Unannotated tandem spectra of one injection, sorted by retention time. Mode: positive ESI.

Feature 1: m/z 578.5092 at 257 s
**high, > 30 %** 561.486
**mid, 10–30 %** 293.240; 543.493; 578.504
**low, ≤ 10 %** 163.145; 191.175; 280.235; 281.237; 349.295; 377.330; 459.315; 525.471; 543.461

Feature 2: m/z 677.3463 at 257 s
**high, > 30 %** 677.346
**low, ≤ 10 %** 59.063; 617.436

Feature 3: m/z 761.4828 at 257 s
**high, > 30 %** 219.175; 761.491
**low, ≤ 10 %** 179.107; 184.075; 203.148; 688.371; 688.397; 744.421; 744.447; 744.471

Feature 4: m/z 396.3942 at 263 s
**high, > 30 %** 59.063; 149.023; 396.396
**mid, 10–30 %** 379.212
**low, ≤ 10 %** 71.088; 101.061; 113.133; 119.068; 249.077; 261.149; 336.056; 379.251

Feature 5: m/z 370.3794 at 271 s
**high, > 30 %** 59.063; 325.331; 370.385
**low, ≤ 10 %** 95.091; 121.097; 310.205; 312.335; 324.326; 325.287; 335.260; 335.335; 353.182; 353.250; 353.339; 353.368

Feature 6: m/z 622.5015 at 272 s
**high, > 30 %** 397.384; 622.503
**mid, 10–30 %** 209.101; 605.482
**low, ≤ 10 %** 147.114; 161.134; 243.209; 257.225; 557.261; 605.323; 605.523

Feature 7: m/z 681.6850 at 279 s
**high, > 30 %** 344.350; 681.685
**mid, 10–30 %** 621.300
**low, ≤ 10 %** 59.063; 343.357; 664.452

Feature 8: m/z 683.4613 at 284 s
**high, > 30 %** 623.322; 683.461
**mid, 10–30 %** 494.392; 511.219; 622.317
**low, ≤ 10 %** 59.062; 59.066; 116.969; 195.034; 346.345; 545.282; 567.265; 623.287; 623.436; 627.111; 666.354

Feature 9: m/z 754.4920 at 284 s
**high, > 30 %** 417.159; 754.494
**mid, 10–30 %** 338.340; 698.190
**low, ≤ 10 %** 59.063; 338.353; 621.317; 671.175; 694.354; 698.153; 709.386; 727.220; 737.251

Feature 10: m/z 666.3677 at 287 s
**high, > 30 %** 621.312; 666.369
**mid, 10–30 %** 509.184
**low, ≤ 10 %** 335.177; 433.153; 453.124; 565.248

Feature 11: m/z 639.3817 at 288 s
**high, > 30 %** 510.188; 566.250; 622.312
**mid, 10–30 %** 336.181; 454.127; 509.185; 565.248
**low, ≤ 10 %** 215.143; 223.052; 224.055; 271.206; 272.209; 279.115; 280.118; 335.177; 397.061; 398.064; 453.123; 620.320; 621.311; 623.948

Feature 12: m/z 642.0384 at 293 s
**high, > 30 %** 624.318; 625.321
**mid, 10–30 %** 511.193; 512.194; 568.256
**low, ≤ 10 %** 223.051; 224.055; 225.053; 280.115; 281.117; 282.125; 337.180; 455.132; 456.133; 510.189; 513.198; 567.260; 569.259; 623.345

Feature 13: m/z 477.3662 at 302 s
**high, > 30 %** 59.063; 477.369
**mid, 10–30 %** 417.161
**low, ≤ 10 %** 195.040; 215.143; 223.053; 279.111; 335.173; 363.314; 416.982; 460.297

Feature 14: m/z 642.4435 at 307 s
**high, > 30 %** 625.323; 625.408
**mid, 10–30 %** 385.284; 505.357; 625.504
**low, ≤ 10 %** 105.069; 119.082; 121.065; 345.319; 387.209; 582.197; 625.284; 625.444

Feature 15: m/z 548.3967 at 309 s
**high, > 30 %** 195.036
**mid, 10–30 %** 531.270
**low, ≤ 10 %** 116.967; 134.979; 283.177; 376.393; 394.405; 451.364; 468.385; 513.393

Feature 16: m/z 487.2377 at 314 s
**high, > 30 %** 417.162; 487.241
**mid, 10–30 %** 147.019; 361.101
**low, ≤ 10 %** 147.121; 159.019; 210.999; 305.032; 415.826; 427.028

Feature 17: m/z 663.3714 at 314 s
**high, > 30 %** 59.065
**mid, 10–30 %** 184.069

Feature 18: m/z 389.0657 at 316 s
**high, > 30 %** 195.037
**mid, 10–30 %** 116.968; 371.056
**low, ≤ 10 %** 134.979; 389.065

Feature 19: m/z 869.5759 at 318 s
**high, > 30 %** 675.542
**mid, 10–30 %** 184.073; 869.580
**low, ≤ 10 %** 697.516

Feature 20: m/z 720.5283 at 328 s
**high, > 30 %** 621.347; 720.537
**low, ≤ 10 %** 100.112; 184.074; 262.258; 461.795; 500.475; 500.493; 518.497; 619.366; 636.423; 691.004

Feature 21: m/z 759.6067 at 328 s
**high, > 30 %** 701.560
**mid, 10–30 %** 184.073

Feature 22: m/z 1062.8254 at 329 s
**high, > 30 %** 701.560; 723.543; 1062.837
**mid, 10–30 %** 184.071; 664.464; 724.542; 725.553; 1004.641
**low, ≤ 10 %** 518.503; 540.475; 665.472; 665.496; 697.530; 698.546; 702.587; 711.500; 868.589; 1004.673

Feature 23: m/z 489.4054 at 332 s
**high, > 30 %** 489.404
**mid, 10–30 %** 59.062; 328.249
**low, ≤ 10 %** 195.036; 237.079; 392.342; 472.340

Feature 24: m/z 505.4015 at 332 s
**high, > 30 %** 59.063; 505.404
**low, ≤ 10 %** 460.325; 470.373

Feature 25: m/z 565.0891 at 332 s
**high, > 30 %** 371.056
**mid, 10–30 %** 195.035; 329.007
**low, ≤ 10 %** 116.967; 134.975; 268.945; 295.005; 310.997; 353.055; 565.084

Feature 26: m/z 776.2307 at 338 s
**high, > 30 %** 371.103; 776.234
**mid, 10–30 %** 184.074; 281.051; 341.020; 355.071; 429.092; 445.120; 503.110; 741.193
**low, ≤ 10 %** 185.077; 223.065; 267.001; 297.083; 299.062; 389.120; 415.035; 519.140; 593.455; 717.445; 717.471; 749.573

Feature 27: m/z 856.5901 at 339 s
**high, > 30 %** 856.589
**mid, 10–30 %** 579.525; 798.564
**low, ≤ 10 %** 59.062; 184.073; 577.509; 577.535; 578.522; 628.271; 633.438; 662.418; 711.533; 759.522; 794.498; 796.489; 796.546; 798.618; 812.504; 824.558; 825.522; 839.576; 853.887

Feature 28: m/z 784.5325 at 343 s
**high, > 30 %** 219.174
**mid, 10–30 %** 184.074
**low, ≤ 10 %** 203.145; 724.538; 728.466; 767.558

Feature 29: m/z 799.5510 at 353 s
**high, > 30 %** 799.561
**mid, 10–30 %** 184.075
**low, ≤ 10 %** 124.998; 185.075; 496.337; 583.493; 662.418; 741.576; 780.542; 780.586; 782.543

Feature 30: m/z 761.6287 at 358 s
**high, > 30 %** 703.574
**mid, 10–30 %** 184.073; 761.628

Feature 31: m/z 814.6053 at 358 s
**high, > 30 %** 756.554
**mid, 10–30 %** 184.073; 814.609

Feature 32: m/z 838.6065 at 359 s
**high, > 30 %** 780.554
**mid, 10–30 %** 184.074; 838.605

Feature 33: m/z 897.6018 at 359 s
**high, > 30 %** 703.574
**mid, 10–30 %** 184.073; 897.602

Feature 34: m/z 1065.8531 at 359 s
**high, > 30 %** 703.572; 725.556; 1065.850
**mid, 10–30 %** 184.071; 666.494
**low, ≤ 10 %** 542.495; 542.516; 704.577

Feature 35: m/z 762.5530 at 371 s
**high, > 30 %** 184.072; 704.583; 762.551
**mid, 10–30 %** 703.460
**low, ≤ 10 %** 125.002; 185.078; 478.326; 479.325; 503.351; 568.498; 568.513; 621.455; 621.487; 621.509; 703.578

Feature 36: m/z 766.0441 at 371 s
**high, > 30 %** 184.073; 707.541; 732.554
**mid, 10–30 %** 703.572; 707.608; 725.549; 757.557
**low, ≤ 10 %** 185.071; 623.501; 624.493; 624.522; 706.539; 706.573; 707.577; 729.580; 734.567; 744.555; 751.579; 751.608; 756.553; 756.568; 766.048

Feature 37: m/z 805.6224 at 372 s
**high, > 30 %** 184.073; 805.617
**mid, 10–30 %** 622.490; 746.481
**low, ≤ 10 %** 146.980; 600.494; 621.487; 645.487; 745.479; 769.465; 782.572; 784.578; 787.602

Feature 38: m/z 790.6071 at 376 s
**high, > 30 %** 732.555
**mid, 10–30 %** 184.074
**low, ≤ 10 %** 369.352; 756.554; 757.558

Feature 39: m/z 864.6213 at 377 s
**high, > 30 %** 806.570
**mid, 10–30 %** 184.073; 864.618

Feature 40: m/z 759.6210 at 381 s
**high, > 30 %** 184.073; 185.076
**mid, 10–30 %** 757.136
**low, ≤ 10 %** 86.098; 125.000; 184.850; 184.962; 496.340; 497.343; 576.506

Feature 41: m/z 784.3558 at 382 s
**high, > 30 %** 184.073
**mid, 10–30 %** 185.076
**low, ≤ 10 %** 124.999; 186.077; 782.053

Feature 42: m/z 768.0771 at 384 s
**high, > 30 %** 758.570; 759.573; 760.577
**mid, 10–30 %** 184.073
**low, ≤ 10 %** 185.076; 579.535

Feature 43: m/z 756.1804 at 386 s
**high, > 30 %** 184.073
**low, ≤ 10 %** 125.000; 185.076; 732.559; 733.551

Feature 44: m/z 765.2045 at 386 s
**high, > 30 %** 623.505; 624.507
**mid, 10–30 %** 184.074; 579.536; 580.541
**low, ≤ 10 %** 327.286; 354.287; 754.578; 758.570

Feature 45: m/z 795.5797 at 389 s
**high, > 30 %** 579.535; 795.578
**mid, 10–30 %** 778.558
**low, ≤ 10 %** 184.073; 758.576; 782.566

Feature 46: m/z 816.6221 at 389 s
**high, > 30 %** 758.570
**mid, 10–30 %** 184.073; 816.615

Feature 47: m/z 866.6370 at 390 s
**high, > 30 %** 808.585
**mid, 10–30 %** 184.073; 866.636

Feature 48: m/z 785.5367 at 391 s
**high, > 30 %** 184.073; 185.076
**mid, 10–30 %** 783.065
**low, ≤ 10 %** 86.098; 125.000

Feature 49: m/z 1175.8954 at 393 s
**high, > 30 %** 758.568; 759.571; 784.584; 785.586; 808.586; 809.585
**mid, 10–30 %** 184.073; 782.569; 783.574
**low, ≤ 10 %** 760.577; 786.591; 807.572; 810.587

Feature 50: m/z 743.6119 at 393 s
**high, > 30 %** 184.074; 602.523; 743.604
**low, ≤ 10 %** 601.518; 725.588

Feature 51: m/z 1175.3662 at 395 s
**high, > 30 %** 758.570; 784.587; 808.588
**mid, 10–30 %** 782.572; 785.590
**low, ≤ 10 %** 184.074; 746.568; 747.574; 759.571; 760.570; 783.570; 786.599; 806.574; 807.572; 809.596; 1175.360

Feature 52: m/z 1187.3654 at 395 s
**high, > 30 %** 784.586; 806.565; 808.585
**mid, 10–30 %** 184.073; 758.569; 772.586; 782.569; 785.593; 1187.360
**low, ≤ 10 %** 746.575; 747.489; 747.572; 759.574; 780.546; 781.551; 783.577; 796.590; 797.589; 807.573; 809.594; 830.568; 832.586

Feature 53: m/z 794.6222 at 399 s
**high, > 30 %** 184.073; 784.583; 785.588; 786.590; 787.595
**mid, 10–30 %** 185.076
**low, ≤ 10 %** 186.077; 758.564; 780.549

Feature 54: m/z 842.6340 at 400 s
**high, > 30 %** 784.586
**mid, 10–30 %** 184.073; 842.640

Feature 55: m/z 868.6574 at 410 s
**high, > 30 %** 810.601
**mid, 10–30 %** 184.073; 868.652

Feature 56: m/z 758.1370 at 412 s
**high, > 30 %** 184.073
**low, ≤ 10 %** 124.999; 739.610

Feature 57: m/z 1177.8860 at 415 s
**high, > 30 %** 760.583; 761.584; 834.597
**mid, 10–30 %** 810.599; 835.605
**low, ≤ 10 %** 184.073; 762.592; 782.569; 783.575; 784.583; 785.578; 786.592; 811.603; 1177.871

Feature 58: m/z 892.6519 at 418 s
**high, > 30 %** 834.599
**mid, 10–30 %** 184.073; 892.651

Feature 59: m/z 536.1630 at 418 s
**high, > 30 %** 281.051; 503.112; 536.167
**mid, 10–30 %** 147.065; 299.064; 326.967; 341.021; 415.038; 519.141
**low, ≤ 10 %** 73.050; 149.048; 207.029; 221.085; 223.065; 265.022; 344.982; 359.031

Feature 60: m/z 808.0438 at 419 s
**high, > 30 %** 184.074; 786.603; 787.606; 788.609
**low, ≤ 10 %** 185.077

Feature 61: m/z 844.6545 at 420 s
**high, > 30 %** 786.602
**mid, 10–30 %** 184.073; 844.648

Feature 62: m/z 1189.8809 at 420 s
**high, > 30 %** 760.583; 782.566; 786.605; 787.605; 810.604; 811.605; 1189.885
**mid, 10–30 %** 184.074; 761.575; 770.598; 771.608; 783.574; 783.630; 808.578; 832.584
**low, ≤ 10 %** 748.592; 772.615; 774.581; 809.565; 809.588; 811.642; 833.583

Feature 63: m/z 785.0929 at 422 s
**high, > 30 %** 184.074
**low, ≤ 10 %** 125.000; 185.076; 760.579; 761.587; 782.567; 783.563; 785.086

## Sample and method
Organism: Homo sapiens
This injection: clinical group: no significant arthralgia, stayed on therapy; method: positive mode; material: serum; treatment: before aromatase inhibitor therapy; time: baseline
Study: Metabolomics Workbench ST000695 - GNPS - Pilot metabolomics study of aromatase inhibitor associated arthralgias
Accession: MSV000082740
